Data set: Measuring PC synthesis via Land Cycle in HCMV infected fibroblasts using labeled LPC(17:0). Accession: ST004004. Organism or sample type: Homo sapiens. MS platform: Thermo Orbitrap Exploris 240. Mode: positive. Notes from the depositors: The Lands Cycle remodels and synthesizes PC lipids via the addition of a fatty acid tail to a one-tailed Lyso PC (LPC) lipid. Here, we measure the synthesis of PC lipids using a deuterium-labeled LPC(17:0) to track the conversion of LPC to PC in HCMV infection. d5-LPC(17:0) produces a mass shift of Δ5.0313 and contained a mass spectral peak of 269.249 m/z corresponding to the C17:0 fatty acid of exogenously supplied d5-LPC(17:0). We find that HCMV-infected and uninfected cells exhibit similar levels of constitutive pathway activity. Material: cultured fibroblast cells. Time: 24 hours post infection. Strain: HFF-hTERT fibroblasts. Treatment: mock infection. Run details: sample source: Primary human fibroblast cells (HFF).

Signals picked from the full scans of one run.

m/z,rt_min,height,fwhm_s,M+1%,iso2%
953.829,13.69,1.1e5,6,66,-
601.486,13.69,6.6e4,47,-,-
808.790,13.69,6.5e4,5,-,-
649.592,13.69,6.2e4,6,-,-
1492.377,13.69,5.1e4,3,-,-
1404.228,13.70,9.2e4,14,56,-
918.883,13.70,5.8e4,6,-,-
353.266,13.70,5.3e4,58,-,-
1012.925,13.71,1.4e5,11,-,-
1165.825,13.73,1.3e5,4,108,-
936.894,13.74,2.3e5,6,55,22
1020.988,13.74,1.1e5,6,88,-
964.961,13.74,1.0e5,4,-,-
880.868,13.74,6.7e4,4,67,-
1085.020,13.74,6.5e4,7,95,-
1488.321,13.74,4.9e4,17,-,-
778.743,13.76,3.6e5,6,64,16
783.698,13.76,2.4e5,5,64,18
1000.925,13.76,1.2e5,8,55,22
862.836,13.77,2.6e5,6,66,22
910.856,13.77,6.6e4,3,-,-
974.889,13.77,6.4e4,8,76,-
962.910,13.78,4.1e5,7,67,-
1047.004,13.78,2.5e5,6,73,26
990.978,13.78,7.4e4,4,49,-
1032.988,13.78,7.0e4,7,57,-
799.672,13.78,5.0e4,4,-,-
1430.243,13.80,8.6e4,24,-,-
967.866,13.80,8.2e4,6,-,-
1038.941,13.80,7.8e4,7,85,-
906.883,13.80,5.8e4,6,-,-
1123.035,13.80,5.6e4,6,-,-
1020.967,13.81,6.5e4,4,81,-
936.873,13.84,9.8e4,6,69,-
988.926,13.85,5.0e5,7,72,25
993.881,13.85,1.1e5,7,63,-
1429.240,13.85,1.0e5,24,-,-
1202.332,13.85,5.6e4,4,204,-
1073.020,13.87,2.7e5,7,88,38
760.584,13.87,1.5e5,7,-,-
850.836,13.88,8.4e4,6,60,-
771.698,13.89,9.4e4,5,68,-
766.743,13.89,9.0e4,5,56,-
804.758,13.89,4.9e4,3,-,-
1014.941,13.91,2.0e5,7,68,25
1099.036,13.91,1.3e5,7,68,-
1431.252,13.91,8.6e4,19,-,-
1035.004,13.91,5.4e4,5,-,-
1001.908,13.91,5.0e4,4,-,-
950.910,13.92,1.1e5,10,81,-
894.883,13.92,5.2e4,3,-,-
1008.967,13.96,5.8e4,4,-,-
976.925,13.97,2.2e5,6,64,26
1061.019,13.97,1.3e5,6,89,29
920.899,13.97,8.9e4,6,64,-
924.872,13.97,8.3e4,4,86,-
1004.993,13.99,7.1e4,6,68,-
1239.845,14.00,1.1e5,3,189,-
950.889,14.02,1.4e5,5,70,-
1087.036,14.02,1.0e5,6,79,-
1034.982,14.02,7.8e4,5,79,-
946.915,14.02,7.6e4,5,68,-
1432.257,14.02,6.5e4,21,52,-
955.846,14.02,5.0e4,4,-,-
722.527,14.02,4.8e4,60,-,-
1002.941,14.03,1.3e5,6,82,-
1032.012,14.03,4.9e4,4,-,-
759.698,14.07,2.6e5,4,58,-
838.836,14.07,2.4e5,4,67,15
754.743,14.07,1.4e5,4,55,-
976.904,14.07,6.0e4,5,98,-
369.352,14.10,5.8e5,5,28,-
850.836,14.10,1.2e5,4,64,-
822.805,14.10,1.1e5,4,49,-
802.691,14.10,9.5e4,4,-,-
1040.956,14.10,6.2e4,12,78,-
1049.019,14.10,5.9e4,5,78,-
801.688,14.11,1.1e5,5,-,-
964.926,14.11,8.7e4,6,66,-
1075.036,14.14,1.1e5,6,87,-
934.915,14.14,8.6e4,5,69,-
1019.009,14.14,8.3e4,4,73,-
1457.271,14.14,7.1e4,24,87,-
988.925,14.14,7.1e4,33,-,-
1066.973,14.14,5.8e4,4,-,-
1276.354,14.14,5.3e4,3,196,-
990.941,14.15,1.7e5,7,82,31
504.313,14.15,4.8e4,86,-,-
904.831,14.18,9.1e4,12,-,-
1101.051,14.21,8.3e4,6,88,-
1016.957,14.22,1.5e5,7,73,25
878.728,14.22,5.0e4,39,-,-
1459.284,14.24,6.4e4,19,-,-
1313.863,14.26,9.7e4,5,113,-
799.729,14.26,5.5e4,7,55,-
1042.972,14.26,5.1e4,9,-,-
904.831,14.28,6.9e4,6,-,-
948.930,14.33,4.8e4,7,-,-
1350.873,14.37,5.2e4,3,248,-
904.833,14.41,8.8e4,16,-,-
1281.052,14.45,2.0e5,4,98,51
1365.146,14.45,7.8e4,4,-,-
1286.007,14.45,7.1e4,4,89,-
992.957,14.45,5.3e4,5,-,-
1366.149,14.47,1.1e5,3,-,-
787.729,14.48,1.3e5,4,49,-
866.867,14.48,1.2e5,4,72,-
783.778,14.48,6.4e4,3,-,-
369.352,14.50,1.0e5,6,-,-
1387.883,14.50,8.2e4,4,153,-
782.774,14.50,7.4e4,3,-,-
808.790,14.50,5.1e4,4,-,-
665.569,14.59,6.3e4,167,-,-
1424.892,14.61,6.8e4,3,152,-
1485.302,14.61,5.0e4,19,-,-
904.832,14.65,8.8e4,39,-,-
1263.187,14.70,9.4e4,4,75,-
1461.901,14.72,7.8e4,3,141,-
258.270,14.74,7.1e4,37,-,-
546.360,14.74,6.9e4,141,32,-
1498.909,14.82,5.2e4,3,134,-
313.274,14.82,4.8e4,30,-,-
484.275,14.85,7.0e4,118,-,-
355.070,14.89,4.9e4,103,-,-
1535.920,14.91,4.9e4,3,154,-
878.817,14.98,9.6e4,66,-,-
1573.429,14.99,7.7e4,3,174,-
1610.939,15.09,1.0e5,4,116,-
1331.250,15.14,1.4e5,6,130,54
1647.448,15.17,5.0e4,3,153,-
762.217,15.22,5.0e4,66,-,-
1684.956,15.25,8.9e4,4,126,-
835.238,15.26,5.4e4,153,-,-
904.832,15.29,8.3e4,27,-,-
1721.467,15.33,6.2e4,3,121,-
700.252,15.36,5.8e4,72,-,-
1758.974,15.41,6.1e4,3,141,-
509.212,15.41,5.0e4,27,-,-
1795.986,15.47,5.0e4,4,135,-
1797.984,15.48,9.6e4,3,63,-
1798.484,15.48,6.0e4,4,-,-
1833.493,15.55,9.9e4,3,-,-
1833.992,15.55,9.5e4,4,88,50
1399.312,15.55,7.1e4,3,106,-
1835.492,15.55,6.6e4,4,-,-
1871.003,15.61,5.1e4,4,117,-
904.831,15.67,7.0e4,6,-,-
1908.012,15.67,6.7e4,3,77,62
1908.510,15.67,5.9e4,5,75,-
962.909,15.72,7.0e4,67,-,-
492.425,15.76,7.6e4,100,-,-
904.832,15.76,6.5e4,4,-,-
258.270,15.81,7.7e4,107,-,-
904.831,15.96,7.2e4,15,-,-
532.448,15.96,5.8e4,54,-,-
282.279,16.06,5.0e4,57,-,-
497.382,16.07,1.2e5,291,-,-
904.831,16.11,7.8e4,13,-,-
1500.743,16.20,5.4e4,4,-,-
546.360,16.22,4.9e4,34,-,-
401.184,16.26,6.6e4,43,-,-
548.394,16.33,6.5e4,22,-,-
930.847,16.36,4.8e4,29,-,-
968.863,16.37,5.1e4,44,57,-
626.233,16.37,5.0e4,19,-,-
527.320,16.39,9.4e4,337,-,-
454.228,16.42,6.6e4,266,-,-
675.508,16.43,4.8e4,118,-,-
878.816,16.44,8.2e4,74,-,-
526.431,16.44,4.8e4,90,-,-
565.434,16.46,5.9e4,47,-,-
963.913,16.46,5.4e4,34,-,-
989.928,16.47,4.8e4,18,-,-
1673.789,16.48,7.7e4,3,-,-
490.389,16.50,6.0e4,21,-,-
420.345,16.51,8.2e4,117,-,-
943.851,16.51,4.8e4,11,-,-
962.910,16.53,5.9e4,12,-,-
852.800,16.55,5.0e4,35,-,-
559.493,16.58,7.0e4,112,-,-
399.338,16.61,5.0e4,115,-,-
904.832,16.68,8.4e4,56,-,-
895.756,16.68,5.8e4,90,-,-
482.428,16.68,5.0e4,137,-,-
617.466,16.70,6.4e4,64,-,-
988.924,16.72,5.3e4,56,95,-
349.259,16.74,5.3e4,35,-,-
852.800,16.74,5.3e4,24,-,-
279.249,16.76,5.2e4,124,-,-
665.308,16.80,9.9e4,282,-,-
449.155,16.83,4.9e4,28,-,-
420.319,16.84,5.9e4,72,-,-
381.297,16.88,8.9e4,205,-,-
445.270,16.88,5.3e4,39,-,-
668.582,16.90,5.2e4,174,-,-
417.144,16.92,7.1e4,401,-,-
424.217,16.94,1.7e5,453,19,-
465.268,16.95,5.3e4,115,-,-
428.176,16.96,8.2e4,350,-,-
461.290,16.96,4.9e4,82,-,-
532.275,16.98,6.5e4,230,-,-
685.435,17.01,6.4e4,75,-,-
660.592,17.03,5.0e4,84,-,-
363.157,17.07,1.7e5,572,-,-
593.466,17.07,5.6e4,63,-,-
409.162,17.09,1.7e5,427,-,-
526.202,17.09,1.1e5,192,-,-
472.217,17.09,1.0e5,218,-,-
726.369,17.09,7.2e4,162,-,-
954.847,17.09,5.0e4,151,-,-
419.262,17.10,1.4e5,563,-,-
878.816,17.11,7.5e4,20,-,-
757.355,17.11,5.4e4,204,-,-
989.928,17.11,4.8e4,12,-,-
572.437,17.13,2.0e5,626,-,-
517.220,17.13,7.8e4,213,-,-
762.557,17.14,5.1e4,32,-,-
443.231,17.18,6.6e4,69,-,-
258.270,17.20,8.2e4,31,-,-
467.165,17.21,1.1e5,220,-,-
413.193,17.22,4.9e4,149,-,-
453.225,17.25,2.2e5,524,-,-
469.220,17.28,1.9e5,460,-,-
535.152,17.28,6.3e4,114,-,-
491.231,17.28,5.3e4,155,-,-
442.228,17.31,3.8e5,478,-,-
904.831,17.33,8.1e4,18,-,-
728.667,17.38,7.8e4,76,-,-
341.305,17.38,5.9e4,95,-,-
423.214,17.39,6.0e5,581,-,-
485.159,17.39,5.8e4,30,-,-
568.249,17.42,6.0e4,67,-,-
763.728,17.43,4.8e4,56,-,-
400.181,17.44,5.5e5,447,-,-
465.268,17.44,5.8e4,194,-,-
231.006,17.44,5.2e4,7,-,-
752.400,17.46,4.8e4,264,-,-
989.929,17.47,4.8e4,43,-,-
611.413,17.48,5.8e4,58,-,-
576.417,17.48,5.5e4,152,-,-
427.173,17.50,3.0e5,444,-,-
471.214,17.50,2.7e5,503,-,-
499.183,17.51,6.3e4,105,-,-
484.269,17.53,5.8e5,644,-,-
569.366,17.53,1.7e5,400,-,-
396.332,17.53,8.7e4,192,-,-
683.318,17.57,1.7e5,356,-,-
484.275,17.57,9.5e4,402,-,-
221.117,17.57,8.8e4,109,-,-
904.831,17.57,6.2e4,11,-,-
299.062,17.58,5.4e4,20,-,-
493.258,17.59,8.8e4,83,-,-
353.266,17.59,7.6e4,246,-,-
401.185,17.59,6.7e4,52,-,-
459.133,17.59,5.5e4,30,-,-
279.159,17.61,1.6e5,637,-,-
878.816,17.61,8.0e4,36,-,-
574.202,17.61,5.3e4,94,-,-
484.155,17.64,1.9e5,219,-,-
601.523,17.64,1.4e5,103,-,-
503.356,17.64,1.4e5,252,-,-
412.189,17.64,7.0e4,42,-,-
658.410,17.64,6.9e4,39,-,-
661.492,17.64,5.6e4,135,-,-
630.557,17.64,4.8e4,79,-,-
726.436,17.64,4.8e4,142,-,-
979.850,17.64,4.8e4,46,-,-
457.136,17.65,9.9e4,178,-,-
295.190,17.65,5.5e4,20,-,-
904.832,17.66,6.4e4,8,-,-
394.178,17.66,5.8e4,128,-,-
377.196,17.68,1.4e5,388,-,-
441.188,17.68,6.7e4,81,-,-
483.272,17.69,4.6e5,522,-,-
707.355,17.69,7.6e4,135,-,-
466.259,17.70,2.7e5,503,-,-
494.411,17.70,1.3e5,348,-,-
516.332,17.70,1.1e5,176,-,-
563.414,17.70,9.6e4,175,-,-
657.585,17.72,1.8e5,338,-,-
415.152,17.72,1.1e5,344,-,-
251.164,17.73,1.6e5,554,21,-
521.367,17.73,1.5e5,364,-,-
210.121,17.73,1.2e5,364,-,-
380.352,17.73,1.0e5,107,25,-
756.698,17.73,5.8e4,179,-,-
454.374,17.75,1.1e5,318,-,-
642.342,17.75,8.2e4,393,-,-
371.315,17.75,6.9e4,229,-,-
399.338,17.76,5.0e4,52,-,-
490.228,17.77,2.6e5,453,-,-
479.392,17.77,1.8e5,400,-,-
658.589,17.77,5.2e4,135,-,-
681.483,17.77,4.8e4,202,-,-
395.226,17.79,3.2e5,596,-,-
339.345,17.79,1.1e5,760,-,-
904.832,17.79,8.0e4,11,-,-
768.707,17.79,7.3e4,25,-,-
277.180,17.79,6.0e4,171,-,-
906.847,17.79,5.0e4,58,-,-
464.264,17.80,1.6e5,399,-,-
660.353,17.81,7.5e4,117,-,-
419.243,17.84,1.9e5,430,-,-
720.410,17.84,7.1e4,293,-,-
506.311,17.86,5.8e4,79,-,-
420.319,17.86,5.2e4,141,-,-
460.306,17.87,2.0e5,346,-,-
358.368,17.87,1.1e5,395,-,-
470.369,17.87,6.8e4,143,-,-
725.365,17.88,1.4e5,243,-,-
684.322,17.88,8.6e4,182,-,-
554.347,17.88,7.7e4,72,-,-
565.434,17.88,5.5e4,63,-,-
610.410,17.90,1.3e5,371,48,-
488.337,17.90,9.5e4,94,-,-
532.363,17.90,7.0e4,53,-,-
878.816,17.90,6.3e4,6,-,-
339.154,17.90,4.9e4,32,-,-
666.311,17.91,4.9e4,40,-,-
579.271,17.92,6.6e4,74,-,-
470.223,17.92,5.8e4,117,-,-
382.171,17.94,1.7e5,423,-,-
904.831,17.95,7.7e4,23,-,-
767.412,17.95,6.7e4,30,-,-
678.363,17.95,6.5e4,171,-,-
440.358,17.98,1.2e5,488,-,-
405.210,17.98,9.2e4,316,-,-
461.290,17.98,5.7e4,35,-,-
794.447,17.98,4.9e4,48,-,-
418.259,17.99,5.1e5,655,-,-
485.272,17.99,2.0e5,453,-,-
773.365,18.01,5.7e4,239,-,-
531.272,18.02,1.7e5,466,-,-
466.145,18.02,7.0e4,105,-,-
396.347,18.02,5.2e4,80,-,-
804.503,18.02,5.2e4,63,-,-
415.212,18.03,6.7e4,178,-,-
602.447,18.05,9.8e4,208,-,-
437.273,18.06,2.5e5,554,-,-
450.358,18.07,2.7e5,498,-,-
479.320,18.07,1.9e5,419,-,-
630.478,18.07,1.7e5,342,-,-
335.279,18.07,7.3e4,265,-,-
520.363,18.09,4.5e5,420,-,-
478.389,18.10,5.3e5,487,-,-
878.817,18.10,7.7e4,15,-,-
461.309,18.10,6.9e4,104,-,-
663.611,18.10,6.5e4,61,-,-
209.201,18.12,7.8e4,239,-,-
526.316,18.14,2.4e5,545,-,-
431.243,18.14,7.3e4,227,-,-
542.426,18.16,1.8e5,490,34,-
404.207,18.17,3.0e5,550,-,-
502.353,18.18,3.8e5,464,-,-
562.410,18.18,2.4e5,368,-,-
551.356,18.18,8.9e4,137,-,-
762.457,18.18,6.4e4,73,-,-
485.388,18.18,4.9e4,20,-,-
512.264,18.21,6.2e4,171,-,-
568.363,18.23,4.4e5,418,-,-
377.215,18.27,2.7e5,533,13,-
488.301,18.29,9.0e4,81,-,-
550.353,18.35,2.1e5,368,-,-
258.270,18.35,8.5e4,81,-,-
629.554,18.36,1.8e5,384,-,-
520.436,18.36,1.2e5,200,-,-
600.520,18.43,3.1e5,410,-,-
398.363,18.43,2.6e5,554,-,-
572.488,18.43,1.5e5,281,-,-
506.347,18.44,7.8e4,148,-,-
420.246,18.46,6.5e4,26,-,-
904.832,18.53,7.4e4,35,-,-
422.217,18.58,2.0e5,516,-,-
341.175,18.58,5.2e4,49,-,-
390.228,18.58,4.8e4,118,-,-
631.482,18.60,6.0e4,160,-,-
586.452,18.62,2.0e5,420,-,-
448.269,18.64,1.2e5,485,-,-
486.276,18.64,5.0e4,41,-,-
225.196,18.65,8.8e4,330,-,-
410.348,18.73,9.6e4,320,-,-
442.295,18.75,9.7e4,361,-,-
498.400,18.81,1.4e5,492,-,-
399.366,18.84,9.2e4,345,-,-
536.337,18.88,4.8e4,226,-,-
573.492,18.90,5.7e4,10,-,-
274.274,18.91,1.6e5,468,20,-
741.679,18.91,6.3e4,27,-,-
528.411,18.94,2.1e5,424,35,-
573.440,18.97,7.0e4,369,-,-
514.395,19.01,9.1e4,304,29,-
904.831,19.01,5.8e4,11,-,-
762.216,19.16,5.3e4,17,-,-
904.832,19.20,5.7e4,20,-,-
676.556,19.23,6.2e4,23,-,-
574.316,19.27,7.2e4,214,-,-
401.185,19.28,5.9e4,196,-,-
430.259,19.38,4.9e4,251,-,-
904.832,19.47,6.6e4,30,-,-
675.508,19.47,5.4e4,44,-,-
